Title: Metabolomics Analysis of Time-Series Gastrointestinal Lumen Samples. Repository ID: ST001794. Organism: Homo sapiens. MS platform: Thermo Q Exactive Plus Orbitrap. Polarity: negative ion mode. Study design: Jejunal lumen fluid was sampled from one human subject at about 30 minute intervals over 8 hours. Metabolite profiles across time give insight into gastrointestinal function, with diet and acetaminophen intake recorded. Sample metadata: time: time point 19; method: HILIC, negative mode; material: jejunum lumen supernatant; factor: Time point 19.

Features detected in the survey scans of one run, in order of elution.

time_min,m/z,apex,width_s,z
3.98,116.927,3.9e5,3,-
3.98,92.926,3.6e5,2,-
3.98,94.923,2.6e5,9,-
3.98,132.866,3.6e5,7,-
3.99,102.955,1.0e5,2,-
3.99,140.984,8.5e4,1,-
4.00,92.926,3.8e5,1,-
4.00,89.004,5.8e4,13,-
4.00,85.003,8.6e4,1,-
4.01,140.984,9.5e4,1,-
4.02,116.927,3.9e5,3,-
4.02,92.926,3.8e5,3,-
4.02,113.925,5.9e4,6,-
4.03,101.932,2.5e5,20,-
4.03,98.938,1.0e5,2,-
4.03,138.018,6.2e4,11,-
4.03,61.987,5.4e5,4,-
4.03,117.018,3.2e5,1,-
4.03,140.984,8.9e4,2,-
4.04,102.955,1.1e5,4,-
4.04,89.004,5.9e4,9,1
4.06,116.927,3.7e5,3,-
4.06,92.926,3.6e5,1,-
4.06,85.003,8.7e4,2,-
4.06,96.958,9.8e4,4,-
4.06,87.007,7.1e4,12,-
4.07,140.984,8.9e4,2,-
4.08,73.028,1.1e5,2,-
4.09,140.984,8.7e4,1,-
4.09,94.923,2.2e5,2,-
4.09,98.938,9.8e4,15,-
4.10,101.932,2.4e5,10,-
4.10,73.028,1.3e5,1,-
4.10,174.976,1.4e5,6,-
4.11,73.028,1.4e5,4,-
4.11,116.927,3.5e5,1,-
4.11,99.007,1.1e5,6,-
4.11,92.926,3.1e5,1,-
4.12,85.003,8.5e4,2,-
4.12,102.955,9.6e4,3,-
4.13,100.959,6.5e4,1,-
4.13,92.926,3.1e5,1,-
4.13,140.984,9.5e4,3,-
4.13,116.927,3.7e5,1,-
4.13,153.867,7.5e4,69,-
4.14,75.007,8.7e4,20,-
4.15,102.955,9.8e4,1,-
4.15,85.003,7.9e4,1,-
4.16,92.926,3.4e5,4,-
4.16,112.984,5.6e5,4,-
4.16,140.984,9.2e4,2,-
4.16,121.028,8.1e4,17,-
4.17,100.959,6.8e4,3,-
4.18,75.007,8.2e4,1,-
4.18,103.038,7.4e4,4,-
4.19,116.927,3.7e5,2,-
4.19,121.028,7.7e4,1,1
4.20,102.955,1.0e5,4,-
4.21,144.922,5.5e5,3,-
4.21,116.919,1.2e5,4,-
4.21,134.893,1.3e5,2,-
4.21,96.958,1.2e5,7,-
4.22,85.003,9.2e4,6,-
4.22,121.028,8.4e4,3,-
4.23,92.926,3.4e5,3,-
4.23,94.923,2.5e5,14,-
4.23,116.919,1.2e5,3,-
4.23,65.013,2.7e5,4,1
4.25,119.945,1.6e5,24,-
4.25,134.893,1.3e5,9,-
4.25,103.038,6.1e4,19,-
4.26,101.932,2.0e5,14,-
4.26,119.946,1.4e5,1,-
4.27,102.955,1.1e5,4,-
4.27,121.942,6.2e4,20,-
4.27,116.919,1.2e5,5,-
4.27,140.984,9.0e4,3,-
4.27,100.959,6.1e4,10,-
4.27,144.922,5.1e5,3,-
4.27,89.004,6.5e4,10,-
4.28,116.927,3.8e5,2,-
4.28,85.003,9.6e4,2,-
4.28,112.984,5.6e5,3,-
4.29,89.023,4.2e5,23,-
4.30,112.984,5.6e5,2,-
4.30,140.984,1.1e5,1,-
4.30,131.033,8.9e4,2,-
4.31,65.013,2.4e5,10,-
4.31,92.926,3.3e5,3,-
4.31,85.003,9.1e4,5,-
4.31,71.012,8.8e4,2,-
4.31,113.023,1.0e5,3,-
4.32,132.866,4.4e5,7,-
4.33,138.018,6.0e4,12,-
4.33,116.927,4.0e5,3,-
4.33,113.023,1.2e5,3,1
4.33,102.955,1.0e5,3,-
4.33,248.921,8.4e4,50,-
4.33,89.023,5.4e5,3,-
4.33,131.033,1.1e5,3,-
4.33,140.984,9.4e4,1,-
4.33,121.028,8.7e4,8,-
4.33,112.984,5.7e5,1,-
4.33,185.021,3.0e5,6,1
4.33,71.012,1.0e5,5,-
4.33,101.023,6.9e4,64,-
4.35,149.044,1.5e5,7,-
4.35,140.983,9.5e4,3,-
4.35,89.023,5.4e5,4,-
4.35,175.040,7.1e4,7,-
4.36,132.866,5.0e5,2,-
4.37,116.919,1.1e5,3,-
4.37,131.033,9.8e4,4,-
4.37,75.007,9.1e4,12,-
4.37,482.293,2.2e5,6,1
4.37,94.923,2.0e5,2,-
4.37,134.893,1.3e5,4,-
4.38,84.007,1.3e5,4,-
4.38,102.955,1.1e5,3,-
4.38,116.927,3.8e5,2,-
4.38,85.003,8.7e4,2,-
4.38,197.030,6.2e4,5,-
4.39,132.866,5.4e5,3,-
4.40,112.984,5.2e5,2,-
4.40,140.009,2.0e5,3,-
4.40,140.984,1.1e5,3,-
4.40,84.007,1.2e5,2,-
4.41,116.927,3.7e5,1,-
4.41,116.919,8.3e4,1,-
4.41,87.007,7.3e4,23,-
4.42,112.984,5.5e5,4,-
4.42,144.922,4.1e5,6,-
4.42,140.009,2.2e5,3,-
4.42,146.964,8.6e4,23,-
4.42,98.905,6.4e4,55,-
4.42,116.927,3.7e5,2,-
4.42,92.926,2.5e5,4,-
4.42,160.934,2.2e5,56,-
4.42,140.985,1.2e5,11,-
4.42,138.986,6.6e4,41,-
4.43,181.049,1.6e5,18,-
4.44,89.023,4.7e5,2,-
4.45,98.905,7.1e4,4,-
4.45,167.835,5.4e5,92,-
4.45,116.927,3.8e5,6,-
4.45,65.013,2.1e5,2,-
4.45,84.007,1.6e5,5,-
4.45,102.955,1.0e5,6,-
4.47,171.830,3.2e5,92,-
4.47,116.024,1.1e5,5,-
4.47,134.893,1.0e5,11,-
4.47,96.958,9.7e4,13,-
4.48,65.013,2.0e5,1,-
4.48,195.809,1.1e5,19,-
4.48,173.827,8.8e4,91,-
4.48,89.004,7.3e4,12,-
4.48,134.864,4.8e5,23,-
4.48,136.861,1.9e5,22,-
4.48,101.932,1.5e5,1,-
4.48,85.003,8.1e4,5,-
4.48,89.023,5.0e5,3,-
4.48,138.018,6.2e4,25,-
4.49,258.047,1.6e5,4,1
4.49,197.807,1.4e5,13,-
4.49,162.838,1.1e5,19,-
4.49,255.821,9.6e4,36,-
4.49,280.029,6.7e4,3,-
4.49,391.111,2.7e5,3,1
4.49,80.915,2.0e5,1,-
4.49,101.932,1.8e5,13,-
4.49,381.985,1.4e5,4,1
4.49,253.010,1.2e5,3,-
4.49,257.818,8.4e4,53,-
4.49,199.804,6.9e4,16,-
4.49,263.039,6.6e4,3,-
4.50,448.305,3.4e5,8,1
4.50,196.048,8.7e4,4,-
4.51,178.814,4.6e5,2,-
4.51,176.816,2.8e5,3,-
4.51,213.783,2.7e5,2,-
4.51,180.811,2.2e5,2,-
4.51,215.780,1.7e5,2,-
4.51,211.785,1.3e5,2,-
4.52,144.922,3.8e5,17,-
4.52,257.733,3.3e5,2,-
4.52,259.730,2.7e5,2,-
4.52,138.874,1.7e5,2,-
4.52,136.876,1.5e5,3,-
4.52,163.895,1.1e5,2,-
4.52,255.735,1.1e5,2,-
4.52,261.728,1.1e5,2,-
4.52,165.893,1.1e5,3,-
4.52,241.757,6.4e4,3,-
4.52,206.788,6.2e4,2,-
4.52,160.841,5.0e5,2,-
4.52,287.704,6.7e4,8,-
4.55,528.231,1.1e5,5,1
4.55,436.787,5.9e4,5,-
4.56,61.987,2.9e5,4,-
4.56,243.764,2.0e5,5,-
4.56,241.766,1.1e5,5,1
4.56,245.762,9.9e4,5,-
4.56,307.676,9.4e4,7,-
4.56,371.608,6.6e4,5,-
4.57,203.902,4.9e5,5,-
4.57,177.868,3.2e5,3,-
4.57,330.884,2.3e5,5,1
4.57,126.921,1.7e5,4,-
4.57,175.870,1.6e5,3,-
4.57,124.923,1.4e5,4,-
4.57,235.929,7.2e4,5,-
4.57,181.841,7.1e4,5,-
4.57,304.850,5.8e4,3,-
4.57,179.866,1.7e5,3,-
4.57,223.859,8.3e4,7,-
4.57,292.690,7.5e4,4,-
4.57,302.852,5.8e4,3,-
4.57,299.684,2.4e5,7,-
4.57,391.665,1.2e5,4,-
4.58,207.897,4.8e5,5,-
4.58,296.686,2.9e5,5,-
4.58,332.882,2.6e5,5,1
4.58,298.685,2.2e5,5,-
4.58,226.760,2.2e5,7,-
4.58,294.688,2.1e5,5,1
4.58,375.603,2.1e5,5,-
4.58,373.606,1.6e5,5,-
4.58,455.867,1.5e5,5,-
4.58,459.863,1.4e5,5,-
4.58,377.601,1.4e5,5,-
4.58,331.654,1.3e5,6,-
4.58,389.667,1.2e5,4,-
4.58,345.877,1.2e5,5,-
4.58,300.682,9.7e4,5,-
4.58,328.886,9.5e4,4,-
4.58,85.003,8.4e4,8,-
4.58,179.843,6.5e4,4,-
4.58,220.766,5.4e5,7,-
4.58,305.678,4.8e5,7,-
4.58,457.865,2.0e5,5,-
4.58,233.931,1.5e5,5,-
4.58,329.656,1.2e5,6,-
4.58,343.879,9.0e4,5,-
4.58,75.007,8.8e4,38,-
4.58,470.861,7.6e4,5,-
4.58,432.791,6.7e4,5,-
4.59,265.851,2.9e5,7,1
4.59,220.893,1.1e5,8,-
4.59,434.789,9.7e4,5,-
4.59,345.718,9.2e4,7,-
4.59,252.736,8.1e4,7,-
4.59,221.861,7.9e4,7,-
4.59,347.715,7.1e4,6,-
4.59,197.817,6.1e4,8,-
4.60,256.966,2.1e5,4,1
4.60,301.769,1.3e5,7,-
4.60,177.039,7.0e4,6,-
4.60,199.814,6.7e4,8,-
4.61,112.984,3.9e5,2,-
4.61,61.987,3.6e5,3,-
4.61,272.943,1.2e5,5,-
4.61,250.738,1.2e5,7,-
4.61,216.897,1.1e5,8,-
4.61,218.895,2.0e5,8,-
4.61,270.945,1.1e5,5,-
4.61,358.872,6.5e4,4,-
4.61,159.028,5.8e4,5,-
4.62,482.293,1.5e5,3,1
4.62,223.045,7.8e4,4,-
4.62,285.707,7.4e4,4,-
4.62,299.771,6.7e4,8,-
4.63,261.728,1.3e5,3,-
4.63,206.788,7.7e4,4,-
4.63,89.004,7.7e4,8,-
4.63,148.903,7.0e4,9,-
4.63,204.790,6.6e4,3,-
4.63,257.733,3.4e5,3,-
4.63,259.730,3.1e5,3,-
4.63,255.735,1.2e5,4,-
4.63,146.905,7.1e4,9,-
4.63,213.016,7.1e4,4,-
4.64,138.874,2.2e5,4,-
4.64,136.876,2.0e5,3,-
4.64,163.895,1.4e5,5,-
4.64,165.893,1.4e5,4,-
4.64,140.871,6.5e4,4,-
4.65,178.814,5.2e5,5,-
4.65,112.984,5.0e5,2,1
4.65,115.919,4.9e5,2,-
4.65,132.866,3.3e5,2,-
4.65,134.893,7.1e4,10,-
4.65,176.816,3.1e5,5,-
4.65,180.811,2.2e5,5,-
4.65,215.780,2.0e5,5,-
4.65,211.785,1.5e5,5,-
4.66,213.783,2.8e5,5,-
4.66,112.984,5.1e5,2,-
4.66,94.923,1.2e5,2,-
4.66,137.034,1.0e5,4,-
4.66,102.955,8.8e4,2,-
4.67,136.876,1.1e5,3,-
4.67,248.921,7.0e4,9,-
4.68,226.995,9.5e4,8,-
4.68,119.945,1.5e5,6,-
4.69,92.926,2.3e5,4,-
4.69,160.934,2.3e5,6,-
4.69,112.984,5.3e5,3,-
4.69,116.927,3.6e5,5,-
4.69,242.052,2.5e5,6,-
4.69,221.902,1.1e5,9,-
4.70,140.984,1.0e5,6,-
4.70,243.991,9.3e4,5,1
4.70,98.905,8.3e4,4,-
4.70,140.982,6.3e4,6,-
4.70,152.018,6.1e4,8,-
4.70,135.009,8.2e4,13,-
4.71,78.917,2.5e5,3,-
4.71,92.926,2.4e5,1,-
4.71,94.923,1.6e5,5,-
4.71,138.986,8.8e4,8,-
4.71,112.984,5.3e5,1,-
4.71,102.955,1.2e5,4,-
4.72,140.984,9.7e4,1,-
4.72,142.977,6.6e4,8,-
4.72,107.011,6.2e4,10,-
4.73,171.830,2.5e5,11,-
4.73,146.964,1.1e5,6,-
4.73,153.014,8.2e4,8,-
4.73,101.932,1.1e5,2,-
4.74,169.832,5.0e5,10,-
4.74,167.835,4.2e5,10,-
4.74,84.007,1.3e5,3,-
4.74,105.016,8.7e4,10,-
4.74,173.827,6.3e4,10,-
4.75,115.919,5.1e5,2,-
4.75,140.984,1.1e5,2,-
4.75,96.958,8.9e4,3,-
4.75,255.821,8.4e4,9,-
4.76,112.984,4.9e5,2,-
4.76,115.019,9.9e4,10,-
4.76,257.818,8.5e4,9,-
4.76,197.807,2.5e5,3,-
4.76,195.809,1.9e5,3,-
4.76,506.264,1.3e5,2,1
4.76,199.804,1.1e5,3,-
4.76,85.003,1.0e5,22,-
4.76,87.007,7.0e4,23,-
4.76,164.927,8.5e4,3,-
4.77,116.927,2.4e5,7,-
4.77,171.065,7.0e4,6,-
4.77,153.867,6.7e4,3,-
4.78,140.984,8.6e4,7,-
4.78,61.987,2.4e5,4,-
4.80,144.922,2.3e5,1,-
4.80,448.140,9.9e4,1,-
4.80,65.013,2.3e5,20,-
4.81,144.922,2.1e5,10,-
4.83,65.013,2.1e5,2,-
4.84,484.282,3.7e5,10,-
4.84,512.304,1.6e5,13,1
4.84,130.049,5.8e4,6,-
4.85,116.024,1.2e5,97,-
4.85,61.987,1.7e5,1,-
4.85,485.285,1.1e5,11,-
4.86,112.076,4.1e5,3,-
4.86,112.327,1.3e5,12,-
4.86,897.619,4.0e5,11,1
4.86,115.919,2.2e5,1,-
4.86,92.024,5.9e4,94,-
4.87,589.233,1.0e5,7,-
4.87,191.018,8.3e4,28,-
4.87,112.329,6.3e4,12,-
4.88,61.987,1.8e5,2,-
4.88,65.013,2.6e5,3,-
4.88,448.470,1.1e5,1,-
4.89,112.984,3.7e5,6,-
4.89,548.230,1.6e5,13,1
4.89,511.301,5.2e5,14,-
4.89,112.078,4.1e5,6,-
4.89,448.276,2.6e5,8,1
4.89,516.292,2.1e5,18,1
4.89,448.486,1.4e5,1,1
4.89,486.278,1.1e5,10,-
4.89,492.312,1.1e5,9,1
4.90,116.927,1.5e5,2,-
4.90,61.987,1.9e5,3,-
4.92,446.290,1.4e5,6,1
4.92,112.984,3.3e5,1,1
4.92,448.319,4.1e5,2,1
4.92,448.143,6.4e4,2,-
4.92,115.919,2.2e5,1,-
4.93,65.013,2.4e5,3,-
4.93,115.919,3.3e5,1,-
4.93,140.984,8.2e4,2,-
4.94,448.470,1.2e5,2,1
4.95,140.984,7.3e4,1,-
4.95,449.279,5.9e4,3,-
4.96,448.132,1.4e5,3,1
4.96,448.488,1.0e5,4,1
4.97,112.984,3.4e5,1,-
